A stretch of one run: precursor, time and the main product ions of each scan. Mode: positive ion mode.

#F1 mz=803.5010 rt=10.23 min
[107.9643,4%]
[146.9845,19%]
[158.9644,9%]
[164.9744,4%]
[176.0266,4%]
[184.0765,7%]
[226.9501,17%]
[420.9144,4%]
[465.1901,4%]
[557.9041,4%]
[601.4704,4%]
[602.5306,5%]
[621.4553,5%]
[623.4874,14%]
[667.3297,4%]
[667.5266,100%]
[668.4358,8%]
[668.5319,49%]
[669.5113,15%]
[670.5321,5%]
[747.4031,5%]
[747.4995,8%]
[801.5026,5%]

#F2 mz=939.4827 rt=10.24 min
[107.9361,4%]
[158.9332,6%]
[158.9627,35%]
[226.9487,100%]
[227.9564,4%]
[270.9762,4%]
[294.9392,15%]
[362.9243,4%]
[430.9007,4%]
[601.5037,4%]
[623.4966,3%]
[667.4947,5%]
[667.5401,10%]
[806.4529,3%]
[806.5228,5%]
[815.5456,4%]
[877.6433,4%]
[937.7541,4%]

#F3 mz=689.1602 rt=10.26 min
[167.0510,3%]
[225.0414,3%]
[226.0531,2%]
[227.0368,3%]
[239.0948,5%]
[240.0971,2%]
[241.0913,3%]
[285.0023,1%]
[287.0000,2%]
[299.0633,1%]
[300.0581,1%]
[301.0583,2%]
[355.0616,2%]
[356.0728,2%]
[357.0668,4%]
[358.0674,1%]
[359.0236,4%]
[360.0245,5%]
[361.0231,9%]
[362.0256,2%]
[429.1011,2%]
[430.0877,2%]
[431.0821,3%]
[432.0866,3%]
[685.4353,5%]
[686.4297,5%]
[687.4365,1%]
[689.1591,100%]

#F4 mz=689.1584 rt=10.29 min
[167.0537,3%]
[168.0557,1%]
[169.0533,1%]
[225.0421,3%]
[226.0449,2%]
[227.0403,1%]
[239.0924,3%]
[240.0957,2%]
[241.0918,2%]
[285.0069,1%]
[299.0617,1%]
[301.0574,1%]
[355.0706,1%]
[356.0711,2%]
[357.0723,2%]
[358.0683,1%]
[359.0257,5%]
[360.0228,5%]
[361.0277,7%]
[362.0272,2%]
[363.0182,1%]
[430.0917,1%]
[431.0816,3%]
[432.0932,1%]
[685.4370,2%]
[686.4421,4%]
[687.4417,1%]
[689.1575,100%]

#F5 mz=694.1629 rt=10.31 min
[216.9206,4%]
[226.9545,6%]
[690.1656,10%]
[691.0208,4%]
[691.1609,100%]
[692.1613,60%]

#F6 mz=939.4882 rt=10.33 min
[146.9794,12%]
[158.9383,4%]
[158.9662,38%]
[226.9519,100%]
[227.9520,6%]
[270.9381,4%]
[270.9814,11%]
[294.9375,10%]
[362.9257,5%]
[371.1599,4%]
[667.5325,10%]
[668.5493,5%]
[747.4951,6%]
[806.5772,5%]

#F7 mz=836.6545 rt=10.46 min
[134.9971,5%]
[156.9877,4%]
[158.9657,11%]
[184.0655,4%]
[201.1665,5%]
[226.8860,9%]
[226.9493,78%]
[294.9383,13%]
[315.0087,6%]
[327.0159,4%]
[362.8852,13%]
[362.9285,25%]
[364.9432,4%]
[430.9110,18%]
[832.6506,5%]
[834.6710,6%]
[834.8365,7%]
[836.6581,100%]

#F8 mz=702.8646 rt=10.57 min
[158.9651,13%]
[184.0725,100%]
[185.0746,6%]
[226.9516,46%]
[294.9403,5%]
[362.9281,5%]

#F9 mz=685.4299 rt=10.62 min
[158.9662,5%]
[167.0552,9%]
[168.0502,5%]
[184.0629,5%]
[200.9515,12%]
[204.0629,5%]
[216.9194,8%]
[217.9229,5%]
[223.0556,5%]
[225.0439,5%]
[226.9536,21%]
[239.0923,8%]
[300.0635,5%]
[343.2238,6%]
[359.0128,7%]
[361.0233,7%]
[429.1012,5%]
[683.6582,7%]
[685.4343,100%]

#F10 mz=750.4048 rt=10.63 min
[134.9973,8%]
[175.9540,3%]
[216.9066,3%]
[226.9487,9%]
[270.9817,10%]
[294.9268,4%]
[352.9029,4%]
[653.3049,5%]
[693.3453,6%]
[709.2473,6%]
[709.3793,100%]
[710.2717,6%]
[710.3779,45%]
[711.2285,4%]
[711.2714,6%]
[711.3760,52%]
[712.3621,16%]
[712.4216,6%]
[713.3687,3%]
[747.5842,3%]

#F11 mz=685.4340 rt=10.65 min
[158.9577,10%]
[225.0415,6%]
[226.9527,12%]
[239.0884,5%]
[299.0568,7%]
[299.0751,9%]
[355.0695,6%]
[359.0224,13%]
[362.9203,7%]
[475.0069,6%]
[683.6469,5%]
[685.4324,100%]

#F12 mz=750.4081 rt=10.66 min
[135.0037,6%]
[158.9577,4%]
[226.9512,8%]
[270.9713,6%]
[271.9635,4%]
[375.2177,3%]
[542.4351,3%]
[685.4570,3%]
[693.3457,4%]
[695.3689,4%]
[709.2821,15%]
[709.3744,100%]
[710.3908,43%]
[711.2369,3%]
[711.3754,73%]
[712.3127,4%]
[712.3682,19%]
[713.3622,3%]

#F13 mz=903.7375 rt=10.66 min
[131.0875,5%]
[146.9799,7%]
[158.9652,10%]
[200.9497,6%]
[226.9496,100%]
[270.9732,6%]
[283.0089,6%]
[294.9402,6%]
[305.8629,5%]
[325.1751,7%]
[362.9269,35%]
[370.0159,5%]
[424.1445,7%]
[430.8578,7%]
[430.9009,18%]
[498.8650,7%]
[498.9119,10%]
[571.4684,6%]
[601.4807,6%]
[650.5071,7%]
[836.3683,5%]
[836.6549,27%]
[837.6332,14%]
[838.6679,9%]
[839.6898,8%]
[858.6611,6%]
[903.7431,47%]

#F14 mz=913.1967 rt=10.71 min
[135.0055,8%]
[146.9818,14%]
[200.9528,17%]
[216.9204,6%]
[225.0677,8%]
[226.9365,21%]
[239.1040,6%]
[247.1532,5%]
[270.9876,13%]
[279.1093,6%]
[300.0806,5%]
[312.9846,5%]
[363.0380,5%]
[374.0577,5%]
[462.8705,5%]
[468.9288,6%]
[648.9498,5%]
[721.4730,8%]
[780.5681,8%]
[852.6673,6%]
[913.1982,100%]

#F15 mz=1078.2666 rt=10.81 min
[158.9656,6%]
[225.0334,6%]
[226.9509,29%]
[270.9402,8%]
[270.9814,8%]
[294.9498,7%]
[299.0561,8%]
[299.0840,6%]
[356.0680,6%]
[357.0639,12%]
[360.0289,7%]
[362.9221,14%]
[372.0963,7%]
[373.0851,7%]
[565.0202,6%]
[666.4879,7%]
[725.5453,7%]
[726.5750,6%]
[806.4691,9%]
[806.5609,7%]
[807.5162,8%]
[876.6016,7%]
[1078.2739,100%]

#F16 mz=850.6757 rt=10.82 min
[111.0558,5%]
[146.9837,10%]
[174.9526,4%]
[226.9449,19%]
[270.9739,5%]
[275.1717,4%]
[327.2220,4%]
[378.9244,5%]
[430.9140,4%]
[544.5028,4%]
[597.4811,7%]
[619.4482,4%]
[666.4724,6%]
[722.4329,6%]
[725.4811,4%]
[780.4417,5%]
[780.5421,12%]
[781.5574,4%]
[850.6747,100%]

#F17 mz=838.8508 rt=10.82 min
[134.9993,5%]
[158.9547,7%]
[226.9512,100%]
[227.8960,4%]
[227.9410,6%]
[294.9394,16%]
[362.9220,40%]
[430.8151,5%]
[430.8914,16%]
[555.5114,6%]
[585.4959,5%]
[809.6038,3%]
[836.5853,5%]
[836.6667,13%]

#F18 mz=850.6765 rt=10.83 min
[135.0048,2%]
[158.9662,4%]
[200.9564,3%]
[226.9500,7%]
[255.1606,2%]
[260.0011,2%]
[270.9726,3%]
[302.1438,3%]
[313.2077,3%]
[362.9385,2%]
[412.9414,2%]
[484.3179,5%]
[543.4922,2%]
[560.2714,3%]
[575.5002,3%]
[597.4775,3%]
[666.4005,3%]
[666.4938,3%]
[667.4806,2%]
[725.5722,4%]
[780.5262,5%]
[781.5511,3%]
[850.6770,100%]

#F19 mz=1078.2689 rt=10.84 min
[158.9498,4%]
[158.9623,6%]
[226.9191,4%]
[226.9505,29%]
[270.9859,6%]
[282.0270,4%]
[299.0640,8%]
[355.0781,8%]
[357.0616,6%]
[360.0275,7%]
[362.9259,14%]
[372.0977,6%]
[373.0815,5%]
[432.0737,5%]
[462.8607,4%]
[464.8615,6%]
[806.5615,5%]
[807.5583,4%]
[876.6635,5%]
[877.6968,6%]
[1076.2867,5%]
[1078.2705,100%]

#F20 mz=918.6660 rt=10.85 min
[101.0110,3%]
[216.8997,4%]
[226.9551,16%]
[315.0003,4%]
[362.9227,5%]
[446.9045,3%]
[489.3979,3%]
[542.4968,4%]
[597.4883,6%]
[666.4860,6%]
[722.4550,4%]
[726.5717,4%]
[780.5549,4%]
[782.5889,5%]
[850.5081,8%]
[850.5624,7%]
[850.6822,100%]
[851.6813,45%]
[852.5476,4%]
[852.6805,27%]
[853.5602,4%]
[853.6735,6%]
[854.7141,6%]
[872.6693,8%]
[873.5950,5%]
[915.6814,4%]
[916.2018,4%]
[918.6667,5%]

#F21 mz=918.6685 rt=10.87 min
[146.9777,3%]
[158.9676,3%]
[204.0564,4%]
[216.9250,4%]
[226.9234,5%]
[226.9539,7%]
[270.9752,7%]
[508.8878,3%]
[597.4775,4%]
[598.5085,3%]
[780.5569,5%]
[850.6768,100%]
[851.5314,10%]
[851.6788,40%]
[852.4095,4%]
[852.5575,6%]
[852.6835,28%]
[853.6887,7%]
[872.6777,4%]

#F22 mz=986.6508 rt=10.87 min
[158.9620,13%]
[174.9668,6%]
[180.1066,6%]
[216.9002,8%]
[226.9201,11%]
[226.9506,16%]
[498.8762,5%]
[721.4883,5%]
[725.5847,6%]
[726.5543,6%]
[780.3750,6%]
[780.5441,6%]
[850.4781,10%]
[850.5760,15%]
[850.6738,100%]
[851.6818,51%]
[852.6255,10%]
[852.6863,23%]
[853.6680,10%]
[872.6824,6%]
[929.7498,9%]

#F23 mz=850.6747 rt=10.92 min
[146.9779,2%]
[158.9282,1%]
[158.9649,2%]
[166.0141,1%]
[187.9984,1%]
[226.9452,4%]
[275.0893,1%]
[362.9286,2%]
[430.9188,1%]
[442.2255,1%]
[597.4828,1%]
[666.4601,2%]
[721.4724,2%]
[780.5516,4%]
[781.5605,1%]
[782.5887,1%]
[788.5307,1%]
[850.6797,100%]

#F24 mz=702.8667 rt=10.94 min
[158.9637,11%]
[184.0172,3%]
[184.0720,100%]
[185.0527,4%]
[185.0834,4%]
[226.9507,44%]
[227.9507,3%]
[333.1976,5%]
[362.9249,5%]

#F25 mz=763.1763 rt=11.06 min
[164.0022,4%]
[167.0544,5%]
[169.0549,3%]
[184.0730,4%]
[216.9179,2%]
[225.0427,5%]
[226.0432,2%]
[226.9479,9%]
[239.0620,3%]
[239.0933,3%]
[240.0950,6%]
[299.0575,12%]
[300.0595,7%]
[301.0584,11%]
[302.0604,3%]
[355.0694,4%]
[357.0691,2%]
[359.0271,5%]
[360.0250,7%]
[361.0177,5%]
[362.0106,3%]
[416.0330,4%]
[417.0174,3%]
[429.0787,2%]
[430.0981,4%]
[431.0760,3%]
[505.1182,3%]
[763.1751,100%]

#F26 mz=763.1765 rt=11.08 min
[150.0416,1%]
[164.0108,1%]
[167.0524,7%]
[168.0496,2%]
[169.0516,2%]
[225.0405,2%]
[226.0466,1%]
[239.0978,3%]
[240.0888,2%]
[241.0920,2%]
[282.0475,2%]
[283.0348,1%]
[299.0607,10%]
[300.0566,7%]
[301.0519,5%]
[302.0586,2%]
[355.0607,2%]
[356.0544,2%]
[357.0706,2%]
[359.0333,4%]
[360.0286,4%]
[361.0191,5%]
[362.0268,2%]
[415.0341,2%]
[416.0370,3%]
[417.0314,1%]
[431.0831,1%]
[763.1747,100%]

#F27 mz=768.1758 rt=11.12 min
[158.9635,10%]
[164.0088,5%]
[184.0706,13%]
[226.9527,39%]
[294.9361,5%]
[362.8722,4%]
[362.9207,5%]
[430.9194,7%]
[764.1843,47%]
[765.0268,5%]
[765.1753,100%]
[766.1764,67%]
[768.1726,14%]

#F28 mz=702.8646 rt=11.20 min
[104.1080,4%]
[158.9611,23%]
[184.0380,7%]
[184.0707,100%]
[226.9503,67%]
[333.1895,3%]
[362.9214,8%]

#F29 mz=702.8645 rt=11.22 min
[107.9661,3%]
[158.9611,24%]
[184.0730,100%]
[185.0724,8%]
[226.9514,93%]
[227.9590,5%]
[294.9408,8%]
[362.9132,7%]

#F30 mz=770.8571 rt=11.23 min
[158.9646,18%]
[164.0092,4%]
[184.0693,20%]
[200.9532,5%]
[226.9484,100%]
[227.9515,9%]
[228.9710,5%]
[294.9223,7%]
[299.1382,6%]
[362.9083,9%]
[430.8808,5%]
[768.1846,7%]

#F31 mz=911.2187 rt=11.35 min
[158.9664,4%]
[167.0550,4%]
[225.0417,5%]
[226.9481,11%]
[227.9446,4%]
[239.0592,2%]
[239.0959,7%]
[240.0962,3%]
[241.0893,3%]
[299.0588,8%]
[300.0644,6%]
[301.0614,4%]
[355.0712,9%]
[356.0601,7%]
[357.0486,5%]
[357.0826,3%]
[359.0279,10%]
[360.0307,4%]
[360.9759,3%]
[361.0224,6%]
[362.0074,3%]
[373.0875,4%]
[376.0732,3%]
[429.0896,5%]
[430.0867,4%]
[430.9102,3%]
[431.0811,4%]
[911.2150,100%]

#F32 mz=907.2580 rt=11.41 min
[167.0526,41%]
[221.0820,13%]
[225.0383,43%]
[226.9498,69%]
[239.0932,66%]
[240.0914,24%]
[241.0918,10%]
[285.0043,25%]
[295.0970,16%]
[299.0587,66%]
[300.0599,17%]
[355.0689,100%]
[356.0698,43%]
[357.0665,20%]
[359.0226,56%]
[361.0198,23%]
[362.9234,44%]
[373.0695,19%]
[415.0293,14%]
[418.9822,16%]
[429.0860,63%]
[430.0868,35%]
[430.9022,28%]
[431.0772,18%]
[432.0805,10%]
[503.1165,11%]
[903.7445,19%]
[904.7266,14%]

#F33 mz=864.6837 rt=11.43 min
[146.9749,8%]
[184.0705,5%]
[200.9375,5%]
[226.9529,12%]
[362.8874,7%]
[362.9337,9%]
[392.8619,5%]
[542.4849,10%]
[543.4406,6%]
[544.4692,9%]
[545.3506,8%]
[666.4617,8%]
[667.2867,5%]
[667.4188,5%]
[667.4736,9%]
[725.5657,13%]
[726.5734,9%]
[781.5243,6%]
[796.5157,8%]
[864.6841,100%]

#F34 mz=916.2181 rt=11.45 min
[226.9573,3%]
[780.5687,5%]
[850.6711,15%]
[851.6412,4%]
[851.6763,5%]
[912.0172,5%]
[912.2079,42%]
[913.0168,4%]
[913.2051,100%]
[914.0793,7%]
[914.2064,69%]

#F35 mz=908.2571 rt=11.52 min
[167.0551,23%]
[168.0500,11%]
[221.0871,14%]
[225.0406,30%]
[226.9505,100%]
[239.0927,65%]
[240.0920,9%]
[241.0903,9%]
[281.0465,11%]
[284.9990,11%]
[294.9380,17%]
[299.0620,68%]
[300.0695,8%]
[355.0699,63%]
[356.0685,19%]
[357.0623,16%]
[359.0310,52%]
[360.0207,11%]
[361.0310,18%]
[362.9245,58%]
[374.0693,11%]
[415.0454,10%]
[418.9964,11%]
[429.0833,51%]
[430.0930,17%]
[430.9078,19%]
[498.9035,11%]
[904.7325,10%]

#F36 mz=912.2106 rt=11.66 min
[146.9767,5%]
[158.9531,4%]
[161.0282,6%]
[167.0550,5%]
[200.9554,7%]
[225.0443,12%]
[226.9473,28%]
[227.0268,5%]
[228.9688,4%]
[239.0990,7%]
[243.9397,6%]
[270.9388,5%]
[294.9312,4%]
[299.0623,9%]
[336.9308,9%]
[355.0526,5%]
[357.0701,11%]
[358.0713,5%]
[359.0568,5%]
[361.0232,6%]
[361.9923,5%]
[374.0719,6%]
[401.9395,5%]
[429.0763,5%]
[430.9042,7%]
[780.5391,9%]
[912.2236,100%]

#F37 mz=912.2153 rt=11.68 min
[158.9670,18%]
[162.9854,8%]
[165.0787,8%]
[169.0611,15%]
[200.9516,15%]
[216.9131,8%]
[225.0357,14%]
[226.9525,40%]
[239.1003,15%]
[256.9685,8%]
[270.9825,9%]
[299.0518,11%]
[301.0458,7%]
[356.0717,12%]
[359.0146,10%]
[369.1879,8%]
[414.9935,9%]
[416.0408,9%]
[430.9185,16%]
[433.0264,7%]
[500.9037,7%]
[545.0250,8%]
[597.4847,11%]
[721.4810,8%]
[778.4592,9%]
[841.6916,8%]
[912.2234,100%]

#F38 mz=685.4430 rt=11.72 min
[120.9823,5%]
[158.9585,5%]
[226.9494,11%]
[246.2193,6%]
[358.9984,6%]
[360.0349,6%]
[549.9827,5%]
[683.2009,5%]
[683.5642,5%]
[683.7357,8%]
[685.4404,100%]

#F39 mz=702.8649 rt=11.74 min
[158.9642,26%]
[184.0739,62%]
[226.9070,5%]
[226.9510,100%]
[227.9558,7%]
[294.9355,3%]
[362.9269,9%]

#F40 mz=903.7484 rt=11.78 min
[158.9590,9%]
[167.0487,7%]
[200.9547,6%]
[226.8852,4%]
[226.9500,100%]
[227.9465,5%]
[239.0940,10%]
[240.0850,4%]
[270.9743,9%]
[294.9251,13%]
[299.0194,4%]
[299.0573,8%]
[327.2321,4%]
[355.0525,9%]
[356.0677,6%]
[360.0255,3%]
[362.8478,4%]
[362.9251,24%]
[406.9242,4%]
[429.0748,7%]
[430.8429,4%]
[430.9113,17%]
[431.0914,4%]
[498.8702,4%]
[498.9160,6%]
[566.8362,4%]
[837.7367,4%]
[903.7359,19%]

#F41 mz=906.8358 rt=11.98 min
[158.9417,4%]
[158.9654,17%]
[226.9057,7%]
[226.9517,100%]
[227.9552,7%]
[228.9586,3%]
[239.0790,3%]
[240.0898,4%]
[270.9806,5%]
[294.9417,17%]
[299.0582,3%]
[355.0747,4%]
[355.9444,3%]
[357.0610,4%]
[361.0146,4%]
[362.8581,5%]
[362.9281,48%]
[363.9139,4%]
[430.8363,4%]
[430.9007,32%]
[437.1940,3%]
[498.9029,13%]
[566.9031,5%]
[839.7095,4%]
[903.7366,6%]
[904.7506,4%]

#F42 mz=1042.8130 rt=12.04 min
[135.0004,12%]
[158.9635,17%]
[226.9525,100%]
[270.9696,9%]
[294.9209,16%]
[297.0145,6%]
[314.9969,7%]
[336.9264,6%]
[347.3308,6%]
[362.9282,76%]
[374.8726,5%]
[430.9117,77%]
[431.9334,8%]
[498.9033,23%]
[499.8776,7%]
[566.8754,21%]
[634.8110,5%]
[634.8876,13%]
[702.8470,7%]
[702.8799,12%]
[807.5759,6%]
[904.7275,7%]
[905.7715,5%]

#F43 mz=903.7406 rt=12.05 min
[158.9632,29%]
[159.9676,5%]
[200.9532,3%]
[226.9514,100%]
[227.9478,3%]
[266.9623,3%]
[270.9746,7%]
[292.9411,3%]
[294.8990,3%]
[294.9359,12%]
[362.8756,7%]
[362.9284,29%]
[363.9221,4%]
[430.9188,31%]
[498.8942,13%]
[566.8759,9%]
[634.8764,4%]
[725.5537,4%]
[839.6985,3%]

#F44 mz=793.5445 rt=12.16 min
[146.9509,7%]
[146.9814,38%]
[158.9658,10%]
[164.0125,14%]
[167.9776,9%]
[184.0391,12%]
[184.0716,73%]
[185.0786,8%]
[200.9526,7%]
[216.9249,11%]
[226.9528,24%]
[542.4913,86%]
[543.4923,43%]
[544.4987,9%]
[649.5178,11%]
[650.5333,6%]
[666.3336,6%]
[666.4830,100%]
[667.4411,14%]
[667.4825,37%]
[668.5038,7%]
[725.4657,17%]
[725.5590,80%]
[726.5530,29%]
[727.5466,8%]
[727.5735,9%]
[731.4790,6%]
[790.5417,6%]

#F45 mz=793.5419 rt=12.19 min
[120.9641,6%]
[146.9810,29%]
[164.0008,8%]
[167.9780,5%]
[184.0716,66%]
[185.9929,5%]
[226.9477,12%]
[502.5028,4%]
[542.4873,98%]
[543.4891,35%]
[544.4777,8%]
[649.4953,6%]
[650.5252,6%]
[651.5283,4%]
[666.3672,12%]
[666.4814,100%]
[667.4309,15%]
[667.4890,39%]
[668.4764,10%]
[725.3668,4%]
[725.4248,6%]
[725.5568,89%]
[726.5628,45%]
[727.5651,11%]
[731.5010,7%]
[732.4961,8%]
[789.5202,4%]
[790.5298,5%]

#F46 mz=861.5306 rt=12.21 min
[146.9816,26%]
[158.9613,12%]
[200.9492,7%]
[207.9955,4%]
[226.9136,4%]
[226.9486,19%]
[310.9301,3%]
[317.9008,5%]
[352.8992,4%]
[354.8962,4%]
[362.9247,4%]
[394.8802,4%]
[430.9053,4%]
[452.8376,4%]
[542.3380,4%]
[542.3831,5%]
[542.4904,67%]
[543.4891,31%]
[544.4839,8%]
[560.2531,4%]
[666.4803,100%]
[667.4788,36%]
[668.4764,12%]
[725.5558,96%]
[726.5650,40%]
[727.5583,13%]
[792.5012,12%]
[796.5341,6%]

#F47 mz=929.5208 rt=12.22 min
[146.9826,4%]
[158.9615,8%]
[200.9515,12%]
[216.9181,5%]
[226.9496,29%]
[283.0210,4%]
[286.9873,11%]
[304.9990,4%]
[362.9245,10%]
[430.9214,6%]
[542.3969,4%]
[542.4891,34%]
[543.4877,9%]
[560.2694,7%]
[666.4823,69%]
[667.3730,5%]
[667.4902,20%]
[668.4953,8%]
[725.4315,8%]
[725.5585,100%]
[726.3628,4%]
[726.4001,4%]
[726.5522,35%]
[727.4958,4%]
[727.5645,7%]
[793.4921,5%]
[796.5525,4%]
[929.5172,9%]

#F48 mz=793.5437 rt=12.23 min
[146.9795,24%]
[158.9640,6%]
[164.0059,5%]
[184.0730,22%]
[200.9519,10%]
[226.9496,22%]
[336.9258,7%]
[362.9303,5%]
[472.9086,4%]
[520.4978,4%]
[542.4894,96%]
[543.4942,31%]
[544.4880,6%]
[666.3582,7%]
[666.4841,100%]
[667.4896,33%]
[668.4868,7%]
[725.3887,4%]
[725.4488,7%]
[725.5564,65%]
[726.5607,32%]
[727.5540,6%]
[731.5001,4%]

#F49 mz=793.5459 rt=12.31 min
[146.9797,29%]
[158.9676,4%]
[164.9933,3%]
[184.0733,40%]
[185.0764,3%]
[200.9509,8%]
[226.9502,9%]
[336.9273,4%]
[520.5004,6%]
[542.4896,94%]
[543.4907,33%]
[544.4952,10%]
[585.5231,4%]
[607.5063,5%]
[666.4816,100%]
[667.4889,37%]
[668.4849,11%]
[725.5536,58%]
[726.4752,5%]
[726.5610,29%]
[727.5649,8%]
[731.4545,4%]
[731.4985,9%]
[732.4938,7%]
[733.5155,4%]
[790.5567,4%]

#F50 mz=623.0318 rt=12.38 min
[125.9903,11%]
[280.8277,6%]
[287.9412,11%]
[289.9507,9%]
[290.0021,8%]
[292.9239,6%]
[309.9554,8%]
[311.9469,5%]
[329.9478,6%]
[331.9515,25%]
[349.9514,5%]
[351.9555,7%]
[353.9589,6%]
[393.9709,21%]
[394.9819,6%]
[413.9755,22%]
[415.9797,12%]
[455.9225,6%]
[455.9877,31%]
[457.9780,9%]
[475.9923,17%]
[477.9860,34%]
[478.9933,7%]
[495.9918,5%]
[540.0068,94%]
[541.0145,14%]
[558.0143,33%]
[623.0322,100%]

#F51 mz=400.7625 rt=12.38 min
[115.9630,6%]
[133.9660,3%]
[149.9810,3%]
[184.0714,100%]
[185.0756,8%]
[214.9399,5%]
[256.0005,27%]
[257.0021,4%]
[264.2672,10%]
[272.9970,5%]
[274.0072,19%]
[275.9985,3%]
[370.2392,4%]
[388.2411,3%]

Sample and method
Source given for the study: animalia
Instrument: maXis
Preparation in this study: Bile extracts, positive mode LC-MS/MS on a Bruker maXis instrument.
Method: positive mode LC-MS/MS, maXis
Material: bile
Data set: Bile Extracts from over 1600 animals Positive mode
